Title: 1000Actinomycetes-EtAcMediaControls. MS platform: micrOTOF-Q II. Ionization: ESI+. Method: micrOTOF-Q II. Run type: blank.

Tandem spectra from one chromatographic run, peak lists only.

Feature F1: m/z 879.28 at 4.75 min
mass = 172.11 | intensity = 5; mass = 286.03 | intensity = 4; mass = 471.11 | intensity = 100; mass = 472.11 | intensity = 21; mass = 473.10 | intensity = 52; mass = 474.10 | intensity = 10

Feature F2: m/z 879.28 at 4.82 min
mass = 172.11 | intensity = 8; mass = 286.04 | intensity = 3; mass = 471.10 | intensity = 100; mass = 472.10 | intensity = 25; mass = 473.10 | intensity = 56; mass = 474.11 | intensity = 13; mass = 475.10 | intensity = 3

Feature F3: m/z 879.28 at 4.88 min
mass = 172.11 | intensity = 8; mass = 471.10 | intensity = 100; mass = 472.11 | intensity = 22; mass = 473.10 | intensity = 50; mass = 474.10 | intensity = 14; mass = 475.10 | intensity = 4

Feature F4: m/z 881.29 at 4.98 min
mass = 172.11 | intensity = 4; mass = 286.03 | intensity = 4; mass = 471.10 | intensity = 100; mass = 472.11 | intensity = 23; mass = 473.10 | intensity = 82; mass = 474.10 | intensity = 16; mass = 475.10 | intensity = 11

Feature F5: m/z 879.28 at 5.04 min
mass = 286.03 | intensity = 8; mass = 471.10 | intensity = 100; mass = 472.11 | intensity = 23; mass = 473.10 | intensity = 52; mass = 474.11 | intensity = 5

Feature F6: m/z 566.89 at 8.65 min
mass = 158.96 | intensity = 24; mass = 226.95 | intensity = 100; mass = 227.95 | intensity = 5; mass = 230.93 | intensity = 5; mass = 294.94 | intensity = 4; mass = 298.92 | intensity = 5; mass = 362.92 | intensity = 11; mass = 366.90 | intensity = 5
